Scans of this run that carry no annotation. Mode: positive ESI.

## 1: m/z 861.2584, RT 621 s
87.0438[5]
325.2223[7]
369.9251[6]
438.2825[8]
496.8284[7]
519.2583[5]
795.5497[7]
802.9029[7]
803.2275[7]
803.5524[13]
803.9051[6]
825.1436[6]
853.5947[6]
857.5741[14]
857.6773[32]
858.0809[9]
858.3175[7]
858.6701[24]
858.9260[10]
859.2716[15]
859.6084[30]
861.2681[100]

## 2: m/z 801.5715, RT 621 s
87.0436[26]
157.1228[20]
175.1347[32]
325.2216[26]
363.9146[19]
389.2611[26]
447.2917[26]
496.3370[22]
496.8275[30]
505.3330[25]
524.3408[24]
554.3784[26]
554.8740[32]
583.3975[37]
583.8900[29]
679.4506[25]
719.4906[20]
737.5026[40]
797.5598[23]
799.5085[24]
799.6157[28]
801.5735[100]

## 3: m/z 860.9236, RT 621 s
175.1327[6]
410.2646[5]
467.8091[7]
496.3269[5]
496.8433[6]
505.3352[6]
554.8803[6]
621.4089[6]
758.5327[5]
802.2148[6]
802.8774[7]
803.2173[15]
803.5534[10]
856.5694[8]
857.6809[29]
858.5737[6]
858.6354[17]
858.6675[15]
858.9370[5]
859.1573[6]
859.2847[18]
860.9261[100]

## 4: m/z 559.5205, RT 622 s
90.9783[4]
101.0679[4]
117.0834[4]
175.0334[4]
198.9252[5]
214.1576[4]
222.0571[4]
252.9716[7]
352.8046[4]
365.1489[4]
445.2996[8]
457.2808[4]
510.3483[4]
515.3174[22]
515.3692[4]
516.3043[5]
525.0611[4]
540.3428[4]
556.3461[4]
557.3633[4]
557.4038[4]
559.5190[100]

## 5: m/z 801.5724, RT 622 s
99.0784[20]
117.0895[25]
175.1342[12]
233.1770[12]
337.1000[18]
438.2879[13]
447.2980[30]
467.8062[18]
496.3297[13]
505.3281[12]
525.8604[16]
554.3658[19]
583.3782[12]
641.4238[16]
737.5031[23]
795.5557[12]
796.2371[22]
798.5530[12]
799.5764[21]
799.9119[22]
800.0309[12]
801.5715[100]

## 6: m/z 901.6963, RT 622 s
87.0402[13]
157.1214[9]
267.1852[16]
283.2692[17]
313.2002[12]
365.1385[17]
613.3145[10]
694.5534[10]
768.1747[12]
874.1057[12]
897.6887[15]
898.6060[17]
898.7257[17]
898.9312[11]
899.1329[12]
899.2654[21]
899.6205[51]
899.6851[17]
899.8612[13]
899.9554[15]
900.1487[15]
901.6940[100]

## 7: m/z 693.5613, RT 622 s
81.0291[11]
87.0452[13]
101.0708[12]
257.1582[9]
272.1624[12]
313.2026[12]
337.1049[10]
337.2262[10]
353.2706[15]
365.1307[9]
380.7735[10]
468.3174[10]
475.3179[10]
578.2980[11]
690.1276[14]
690.3685[10]
690.4538[22]
690.9678[12]
691.3669[15]
691.4566[82]
691.9587[17]
693.5625[100]

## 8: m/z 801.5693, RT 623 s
99.0800[21]
117.0914[19]
157.1225[12]
175.1353[12]
186.1285[9]
233.1749[9]
380.2473[10]
383.2550[11]
447.2995[19]
467.3089[16]
496.3265[15]
505.3529[10]
525.3490[18]
554.3674[9]
583.8899[11]
737.5007[16]
795.5449[20]
795.8981[11]
796.5491[11]
799.5767[19]
799.9171[9]
801.5762[100]

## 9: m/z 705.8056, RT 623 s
87.0446[14]
99.0791[5]
117.0919[8]
258.1613[5]
267.1793[6]
302.1950[5]
365.1356[100]
366.1378[18]
367.1467[6]
686.8019[8]
687.1412[6]
688.1161[5]
689.4436[4]
702.4708[5]
702.5315[5]
703.0103[5]
703.1434[8]
703.4957[5]
703.5642[8]
703.8157[24]
704.1605[18]
705.8063[60]

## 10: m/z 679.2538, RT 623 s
117.0919[2]
158.1301[2]
175.1320[3]
243.1022[3]
247.8303[2]
273.1873[3]
273.8862[2]
337.1051[45]
338.1079[9]
365.1346[100]
366.1382[21]
367.1439[4]
438.2874[2]
505.3385[3]
551.3217[3]
552.3284[3]
607.3884[3]
631.3910[3]
663.4608[7]
664.4558[5]
675.9340[4]
677.4067[19]

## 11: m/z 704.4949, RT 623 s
81.0318[3]
87.0434[7]
117.0907[5]
233.1776[6]
244.1677[4]
281.0599[3]
287.1905[3]
337.1053[5]
365.0610[3]
365.1355[100]
366.1418[14]
367.1505[5]
438.4353[3]
662.4371[3]
686.1160[4]
686.7995[9]
700.5964[4]
700.9813[3]
701.1157[3]
701.3971[4]
702.4860[9]

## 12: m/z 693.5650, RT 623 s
99.0766[7]
117.0906[12]
145.0903[7]
186.8643[11]
235.1617[8]
337.1067[10]
353.2813[9]
364.2498[14]
396.9243[7]
496.3355[17]
506.0967[9]
621.4296[9]
645.4308[7]
670.4575[8]
679.4797[12]
690.4738[9]
690.7219[9]
690.8185[8]
691.1213[9]
691.4593[74]
691.5314[13]
693.5612[100]

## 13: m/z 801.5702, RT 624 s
99.0800[31]
117.0923[24]
244.1644[19]
325.2214[21]
380.2483[38]
438.2803[23]
438.7898[24]
467.3064[36]
487.3267[24]
496.3270[32]
505.3358[25]
525.3552[19]
554.3798[25]
554.8785[39]
583.9141[20]
621.4401[25]
679.4712[24]
737.5026[37]
795.5549[37]
796.5649[20]
799.5453[21]
801.5659[100]

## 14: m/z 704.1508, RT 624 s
87.0434[23]
117.0907[7]
163.0762[7]
186.1261[13]
203.1361[6]
233.1743[4]
243.0955[4]
258.1582[6]
337.1029[5]
365.1366[100]
366.1330[6]
482.7338[4]
679.4944[7]
687.1430[4]
700.4911[7]
701.5531[4]
702.4927[7]
704.1494[21]

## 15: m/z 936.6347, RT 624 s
117.0930[5]
157.1239[7]
158.1275[5]
158.9689[6]
271.1351[6]
273.0954[7]
283.2667[9]
337.1026[9]
527.3547[6]
597.3940[5]
914.1271[10]
931.1304[6]
932.1362[15]
932.6514[13]
933.0780[8]
933.1734[7]
933.6652[13]
934.1608[16]
934.6622[9]
934.8214[5]
935.0131[6]
936.6348[100]

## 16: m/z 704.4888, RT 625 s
81.0310[12]
87.0442[20]
99.0819[6]
117.0886[11]
175.1388[14]
200.1196[7]
215.1409[6]
226.9546[10]
233.1743[13]
261.1806[6]
327.1934[9]
337.1026[8]
365.1371[100]
366.1369[22]
438.2937[6]
496.3387[7]
621.4690[6]
701.5827[7]
704.4792[25]

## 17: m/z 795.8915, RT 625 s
81.0320[17]
87.0444[36]
99.0792[27]
117.0939[24]
157.1196[18]
175.1313[24]
186.1256[19]
215.1479[19]
247.8326[17]
273.1819[18]
409.2760[20]
438.2914[50]
467.3111[35]
467.8111[19]
495.3222[15]
496.3339[18]
679.4532[23]
737.4966[27]
747.4830[22]
792.5638[15]
793.2101[16]
793.4938[100]

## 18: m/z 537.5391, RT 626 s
281.2967[23]
282.2806[100]
283.2822[24]
284.2852[4]
299.3062[21]
310.3075[2]
519.5303[3]
535.3522[2]
537.5357[58]

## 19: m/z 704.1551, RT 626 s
81.0323[8]
87.0432[19]
90.9770[6]
99.0812[7]
115.0734[6]
117.0907[14]
200.1273[10]
203.1326[6]
229.1356[6]
258.1678[6]
287.1880[6]
313.2017[7]
329.1931[6]
365.1374[100]
621.4140[6]
679.4642[6]
700.4824[7]
701.3941[6]
701.5637[6]
702.5076[6]
702.5714[6]
704.1570[33]

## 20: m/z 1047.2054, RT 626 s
87.0459[7]
117.0914[2]
176.1358[2]
237.1340[2]
446.1106[2]
531.3144[2]
651.4272[2]
660.3872[2]
660.9387[2]
802.8901[4]
939.6375[2]
980.0782[2]
1012.6669[2]
1023.6948[6]
1024.2036[7]
1024.6915[4]
1038.6289[2]
1043.7670[3]
1044.2246[13]
1044.7449[15]
1045.2260[12]
1047.2075[100]

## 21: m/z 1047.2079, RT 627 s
87.0458[8]
233.1795[2]
271.1499[2]
399.2421[2]
417.2505[4]
475.2821[3]
548.8605[2]
574.9803[2]
650.4398[2]
803.2207[2]
828.3975[2]
868.8652[3]
1023.6894[5]
1024.2090[6]
1024.6985[6]
1044.2230[21]
1044.6592[3]
1044.7317[20]
1045.2300[19]
1045.3352[3]
1045.6548[5]
1047.2061[100]

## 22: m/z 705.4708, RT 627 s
87.0440[15]
117.0905[8]
197.1143[4]
203.1311[4]
215.1485[6]
305.8702[4]
365.1366[52]
366.1404[10]
467.8160[4]
554.3823[3]
583.3992[3]
621.4188[4]
698.8184[4]
700.9399[3]
703.1720[4]
703.5219[4]
703.8165[11]
705.4683[100]

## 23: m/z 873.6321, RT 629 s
87.0452[6]
88.1201[3]
99.0788[5]
119.0922[3]
215.1560[3]
317.1973[3]
337.1028[6]
365.1270[3]
559.5199[100]
560.0236[3]
560.5222[38]
561.5194[5]
737.5400[3]
785.5170[3]
802.8910[3]
850.5824[4]
869.6492[3]
870.0941[5]
870.6041[12]
870.7065[5]
871.1194[5]
871.6750[3]

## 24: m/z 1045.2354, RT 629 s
87.0453[62]
117.0919[24]
200.1389[21]
203.1308[43]
226.9499[12]
261.1673[13]
475.3017[21]
505.3453[11]
533.3279[11]
707.4567[19]
795.5357[11]
939.6635[13]
961.6357[13]
972.6550[18]
1009.8882[12]
1017.6940[25]
1024.2133[32]
1024.7079[19]
1025.1986[17]
1032.0713[12]
1042.7549[12]
1045.2372[100]

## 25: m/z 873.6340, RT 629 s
87.0434[11]
264.7307[4]
309.2701[5]
337.1031[7]
341.1872[4]
502.5246[4]
559.3629[3]
559.4319[4]
559.5156[100]
560.5233[30]
561.5238[5]
595.4178[3]
706.4665[4]
737.5541[5]
844.5892[4]
849.5926[6]
869.6797[3]
870.1165[6]
870.5930[12]
870.9356[3]
871.0900[10]
871.6752[4]

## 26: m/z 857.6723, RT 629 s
215.1437[7]
283.2630[12]
409.7653[9]
467.3091[18]
467.8126[7]
496.3250[16]
525.3483[8]
559.5183[7]
583.8954[11]
613.9214[7]
621.4143[7]
679.4534[8]
737.4910[8]
796.5590[9]
802.8914[29]
803.2198[26]
803.5485[12]
803.8885[8]
853.5754[19]
854.5854[7]
854.6401[10]
857.6704[100]

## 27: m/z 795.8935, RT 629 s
117.0908[25]
233.1744[23]
273.1941[14]
305.8706[16]
363.9299[12]
383.2766[13]
389.2510[12]
409.2737[12]
447.2982[19]
496.3228[14]
505.3381[20]
554.3578[19]
559.5146[26]
560.5309[16]
563.3889[20]
621.4306[12]
679.4656[28]
737.5063[16]
738.4941[13]
792.0416[16]
793.4988[100]
793.5688[15]

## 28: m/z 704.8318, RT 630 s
81.0323[8]
87.0449[28]
99.0793[7]
117.0912[12]
145.0832[9]
175.1330[15]
233.1717[8]
247.8327[8]
248.1673[7]
273.1797[6]
365.1345[100]
366.1406[24]
371.2397[11]
380.2492[9]
383.2693[9]
447.2979[11]
505.3389[7]
545.3621[7]
621.4167[8]
701.4118[8]
702.1479[7]
704.8228[16]

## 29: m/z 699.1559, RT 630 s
87.0448[62]
117.0913[80]
175.1299[47]
233.1813[31]
244.1672[38]
267.1826[38]
302.2083[36]
371.2420[30]
467.3224[35]
505.3367[32]
559.5168[49]
563.3759[28]
621.4170[38]
695.7322[34]
695.9749[49]
696.1380[38]
696.4631[100]
696.8066[53]
696.9818[28]
697.4487[28]
697.5725[28]
697.6365[27]

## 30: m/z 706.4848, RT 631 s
81.0299[2]
87.0428[5]
99.0798[3]
117.0893[7]
175.1321[3]
200.1211[4]
203.1269[2]
215.1473[7]
233.1721[4]
247.8297[3]
267.1806[3]
305.8718[2]
363.9123[3]
365.1353[27]
366.1383[8]
389.2487[3]
703.8159[3]
704.1470[8]
704.4838[9]
704.8315[8]
704.9661[2]
706.4824[100]

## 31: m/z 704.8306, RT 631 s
81.0307[11]
87.0441[21]
99.0789[14]
117.0927[16]
175.1319[19]
186.1241[14]
233.1729[13]
267.1741[13]
322.2053[12]
365.1346[100]
366.1368[15]
447.3002[9]
487.3148[9]
505.3363[12]
621.4099[14]
670.4456[11]
680.4547[10]
703.1844[9]
704.8255[34]

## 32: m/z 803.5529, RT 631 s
81.0312[3]
117.0931[3]
233.1766[2]
380.2435[3]
389.2527[2]
438.2827[3]
438.7993[3]
447.2913[5]
525.3467[4]
583.3941[4]
621.4129[3]
679.4550[4]
737.5016[6]
737.5533[2]
795.5422[5]
795.8845[3]
796.5587[5]
800.5505[3]
801.2300[10]
801.5677[20]
801.8990[13]
803.5541[100]

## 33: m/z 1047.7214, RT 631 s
87.0431[6]
99.0741[2]
145.0878[3]
175.1376[3]
203.1224[2]
255.1562[5]
314.2030[2]
359.2043[2]
680.4545[2]
759.9410[2]
795.5421[2]
937.4182[2]
1023.6906[4]
1024.2052[6]
1024.6919[4]
1043.7914[3]
1044.1493[4]
1044.2183[18]
1044.7250[18]
1045.2382[18]
1045.7438[14]
1047.7159[100]

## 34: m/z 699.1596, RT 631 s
81.0305[35]
87.0434[100]
175.1358[42]
176.1404[40]
186.1253[30]
215.1393[36]
226.9509[31]
247.8310[53]
305.8708[42]
325.2206[34]
409.2678[31]
409.7651[39]
496.3282[37]
505.3429[39]
559.5197[48]
560.5207[39]
621.4191[37]
677.4349[44]
695.4665[36]
696.4586[33]
696.6403[35]
696.8105[39]

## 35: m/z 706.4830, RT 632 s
87.0439[4]
99.0800[4]
115.0749[2]
117.0922[4]
186.1247[2]
215.1463[2]
233.1762[3]
247.8287[3]
267.1761[3]
273.1879[3]
302.2125[2]
325.2176[3]
365.1361[24]
366.1383[5]
447.2928[3]
679.4608[2]
703.8220[2]
704.1523[6]
704.4877[11]
704.8270[11]
704.9711[3]
706.4821[100]

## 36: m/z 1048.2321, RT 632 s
87.0442[2]
101.1014[2]
117.0886[2]
621.4197[3]
735.4818[3]
737.4938[4]
795.5573[3]
960.6851[2]
1023.7047[4]
1024.2021[5]
1024.7050[3]
1044.2006[8]
1044.7296[19]
1045.0261[4]
1045.2568[21]
1045.7440[9]
1046.2205[3]
1046.2631[5]
1046.3934[3]
1046.5743[3]
1046.6996[94]
1048.2262[100]

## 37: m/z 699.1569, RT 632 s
81.0324[43]
87.0442[100]
117.0898[84]
137.1049[38]
164.0326[25]
186.1257[25]
215.1489[51]
233.1734[90]
245.2303[29]
247.8273[26]
273.1922[25]
380.2433[38]
389.2595[34]
438.7871[52]
447.2997[55]
495.3160[31]
505.3419[26]
559.5132[31]
669.4625[27]
695.9850[29]
696.4668[54]
697.1505[25]

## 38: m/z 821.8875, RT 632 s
81.0325[9]
203.1280[7]
319.2127[7]
536.3541[7]
751.5763[7]
759.1467[5]
764.5816[7]
772.2546[5]
785.5194[5]
799.7529[6]
802.8878[31]
803.2249[29]
803.4686[6]
803.5443[14]
803.8823[7]
807.2101[5]
818.2402[9]
818.6000[14]
819.8978[20]
820.2328[36]
820.3306[7]
821.8896[100]

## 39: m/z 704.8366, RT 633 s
87.0442[25]
101.0945[11]
117.0904[24]
175.1312[10]
186.1257[13]
267.1782[9]
286.8596[12]
302.2064[10]
305.8730[20]
331.2303[15]
365.1378[100]
366.1403[32]
380.2453[10]
383.2634[10]
438.2898[17]
447.2834[20]
563.3740[10]
621.4149[17]
679.4611[16]
699.1542[19]
703.1851[10]
704.8306[44]

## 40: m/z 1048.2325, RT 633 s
87.0440[6]
117.0937[3]
145.0858[3]
157.1218[4]
215.1607[3]
233.1791[2]
299.1536[2]
591.3710[3]
621.4109[2]
705.4747[3]
737.4874[3]
795.5326[3]
854.5961[2]
1044.2329[10]
1044.7231[14]
1045.2472[16]
1045.7598[10]
1046.1143[3]
1046.2563[7]
1046.3701[2]
1046.7039[59]
1048.2281[100]

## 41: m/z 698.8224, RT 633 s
81.0315[80]
87.0438[61]
117.0896[86]
186.1301[77]
200.1262[43]
233.1702[47]
244.1668[95]
247.8336[100]
267.1730[55]
313.1905[45]
331.2148[48]
409.2750[67]
438.2910[98]
447.2900[55]
496.3406[89]
505.3309[54]
525.8489[55]
559.5240[50]
621.4182[50]
695.4819[42]
696.4714[71]
697.0012[54]

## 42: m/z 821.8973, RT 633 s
87.0437[37]
127.1024[14]
216.9034[13]
273.8900[14]
354.2342[13]
417.2419[19]
481.3189[22]
559.5287[16]
798.5001[13]
802.8771[24]
803.2274[85]
803.5687[29]
803.8935[29]
803.9286[20]
804.2184[20]
807.2190[28]
818.5966[28]
819.0327[15]
819.0712[13]
819.6016[16]
819.8950[51]
820.2381[100]

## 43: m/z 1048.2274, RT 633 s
87.0453[3]
117.0906[2]
175.1300[2]
200.1212[2]
282.2002[2]
341.1941[3]
679.4682[2]
853.5609[2]
854.6490[2]
1023.6978[4]
1024.2009[3]
1024.2556[2]
1024.6438[2]
1025.5234[2]
1044.2228[10]
1044.7360[10]
1045.2362[19]
1045.7426[17]
1046.0115[3]
1046.2430[12]
1046.7057[56]
1048.2283[100]

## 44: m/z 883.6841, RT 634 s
226.9529[8]
278.1068[7]
595.3911[7]
719.6522[6]
803.8894[9]
860.9368[12]
861.2850[8]
861.6045[15]
861.9385[13]
862.3741[6]
879.5979[34]
879.7387[13]
879.9217[43]
880.2829[31]
880.6083[20]
880.7370[10]
880.9318[20]
881.1327[7]
881.2958[7]
881.6168[9]
881.6830[13]
883.6853[100]

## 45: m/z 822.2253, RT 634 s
87.0448[22]
200.1103[7]
203.1259[7]
315.2027[8]
359.1988[7]
568.3774[7]
655.7833[6]
741.9989[7]
786.0496[7]
802.8856[27]
803.2251[12]
803.5560[12]
803.9062[15]
804.2244[7]
806.8935[7]
818.5996[14]
819.5460[8]
819.6564[7]
819.8994[24]
820.2343[34]
820.5670[57]
822.2170[100]

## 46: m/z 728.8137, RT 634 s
87.0451[12]
226.9522[8]
321.3368[5]
366.1251[5]
685.3471[5]
685.4340[100]
686.4389[44]
687.4536[16]
705.7975[11]
706.0138[5]
706.1450[26]
706.4868[19]
706.8310[15]
707.1348[10]
724.8205[5]
725.1553[18]
725.5020[35]
725.5812[17]
725.8244[14]
726.4894[6]
726.5602[6]
727.0157[7]

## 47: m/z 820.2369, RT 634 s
187.0266[21]
200.1242[36]
203.1297[27]
261.1688[26]
403.2682[27]
685.4463[26]
706.8024[30]
763.5211[23]
786.0288[30]
794.1106[29]
801.5316[27]
802.8987[36]
803.2314[46]
803.5514[26]
816.0530[84]
816.3102[22]
816.5540[99]
817.5834[36]
818.0173[22]
818.2602[33]
818.5807[31]
820.2435[100]

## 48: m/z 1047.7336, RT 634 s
87.0463[2]
157.1232[2]
245.0178[1]
502.1774[1]
621.4340[2]
654.2870[1]
704.6133[1]
737.5192[2]
738.5079[2]
853.5927[2]
973.1978[1]
1023.7039[3]
1024.1816[2]
1024.3505[1]
1024.7047[2]
1043.7659[1]
1043.8176[1]
1044.2266[9]
1044.7329[8]
1045.2389[16]
1045.7543[14]
1047.7213[100]

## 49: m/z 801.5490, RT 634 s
87.0444[54]
117.0921[44]
118.1002[30]
345.2371[30]
389.2536[29]
409.7712[33]
421.9563[32]
438.2947[39]
447.2886[54]
467.3089[79]
467.8104[51]
496.8224[30]
505.3261[37]
554.3700[50]
612.4104[30]
621.4147[38]
641.9379[32]
737.4998[47]
795.5476[100]
797.3389[29]
799.9152[32]
800.0431[39]

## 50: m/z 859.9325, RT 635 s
87.0453[21]
325.2160[16]
360.2477[17]
389.2531[15]
409.2596[28]
467.3035[21]
487.3168[16]
496.8327[23]
554.3839[21]
554.8815[25]
612.3887[16]
621.4123[25]
802.8852[33]
803.2267[50]
803.5544[23]
803.9076[27]
807.6191[19]
853.5797[31]
856.6852[16]
857.5183[18]
857.6639[100]
858.0877[15]

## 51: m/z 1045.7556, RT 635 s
87.0451[29]
157.1192[18]
175.1327[22]
186.1219[16]
203.1272[21]
259.1813[18]
357.7642[14]
387.2312[14]
389.2485[14]
621.4036[14]
679.4551[24]
755.0234[15]
851.5768[16]
965.6638[14]
969.6760[22]
1023.6951[20]
1024.1895[18]
1024.7069[31]
1042.7715[17]
1043.9841[16]
1044.2328[100]
1045.7594[72]

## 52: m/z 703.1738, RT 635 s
87.0450[29]
117.0876[29]
157.1020[22]
186.1268[23]
228.8181[22]
244.1682[23]
247.8305[85]
267.1721[23]
305.8727[32]
313.1941[31]
363.9146[29]
365.1372[100]
366.1405[27]
389.2530[39]
409.2634[41]
447.2919[48]
467.3049[32]
496.3231[35]
505.3391[29]
525.3496[33]
679.4557[41]
699.4571[42]

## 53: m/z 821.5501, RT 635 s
87.0443[19]
117.0918[21]
157.1246[15]
258.1709[15]
261.1730[17]
272.1794[12]
313.1907[12]
373.2330[28]
452.7837[14]
453.2880[12]
495.3278[13]
596.9031[13]
759.0553[13]
802.8911[35]
803.2188[100]
803.5677[55]
803.8931[14]
818.2453[14]
818.5789[27]
818.9241[14]
819.5221[13]
819.9015[69]

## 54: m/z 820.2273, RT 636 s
87.0457[30]
146.9845[19]
157.1016[26]
157.1245[26]
215.1405[18]
233.1860[18]
258.1628[20]
276.8602[18]
353.9018[20]
503.3148[21]
649.4564[19]
706.4980[39]
716.5067[19]
786.5368[27]
802.8760[41]
803.2152[42]
816.0757[41]
816.5577[63]
817.5743[37]
818.2798[59]
818.5835[75]
820.2343[100]

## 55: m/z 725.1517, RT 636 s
87.0458[9]
137.1360[7]
203.1241[9]
228.1554[7]
273.1866[13]
495.2590[8]
579.4735[8]
589.5513[8]
659.1450[10]
664.4481[11]
664.4907[9]
685.4365[100]
686.4374[50]
687.4522[10]
706.1450[30]
706.4776[34]
707.1462[20]
708.4548[7]
721.6422[10]
723.2858[9]
723.5629[7]
725.1556[93]

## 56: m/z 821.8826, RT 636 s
81.0298[8]
87.0427[9]
99.0783[7]
101.0779[5]
101.0946[6]
341.1923[5]
359.2130[5]
438.2852[5]
483.3188[5]
802.8904[15]
803.2198[19]
803.5580[14]
803.8910[7]
804.5474[5]
818.2110[5]
818.5787[8]
819.2959[5]
819.5912[5]
819.8027[6]
819.8947[25]
820.2318[29]
821.8876[100]

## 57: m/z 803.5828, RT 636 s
117.0900[24]
157.1253[18]
215.1479[24]
267.1752[22]
306.2036[21]
389.2530[29]
438.2896[20]
467.8087[20]
496.3304[23]
506.3355[17]
525.3488[36]
563.3826[34]
583.3977[29]
621.4150[16]
670.9510[19]
679.4619[20]
737.5108[24]
795.5439[30]
796.5512[26]
801.2277[72]
801.5715[73]
801.8997[100]

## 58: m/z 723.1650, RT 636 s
87.0432[28]
117.0871[13]
149.0522[10]
215.1416[18]
233.1160[10]
330.2217[10]
337.1047[13]
399.2584[12]
411.2740[11]
423.2565[11]
429.0707[13]
588.5346[17]
685.4321[100]
686.4388[23]
706.1583[13]
706.4924[16]
719.5274[14]
719.6001[13]
719.8159[10]
720.4924[22]
721.4999[24]
721.6092[13]

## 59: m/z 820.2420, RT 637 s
87.0433[94]
186.1094[27]
264.2616[27]
337.1089[30]
365.1419[43]
481.3116[49]
551.5259[30]
685.4434[41]
743.4925[34]
802.2105[32]
802.8706[30]
806.8833[33]
810.9321[27]
816.0651[58]
816.5055[26]
816.5881[51]
816.7266[28]
817.0702[41]
817.4337[25]
817.5217[29]
818.2425[46]
820.2403[100]

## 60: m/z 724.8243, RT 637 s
81.0286[11]
87.0444[20]
175.1311[9]
203.1267[11]
213.1073[7]
337.1080[7]
438.2866[11]
495.2662[11]
587.5405[7]
588.5355[11]
649.4192[8]
685.4378[100]
686.4359[39]
687.4266[9]
704.9745[9]
706.1539[24]
706.4922[27]
706.8284[7]
721.5818[7]
722.4922[10]
722.5292[11]
723.1644[27]

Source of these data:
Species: Homo sapiens
Instrument: maXis
Sample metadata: material: feces
Dataset: Danone fermentation study
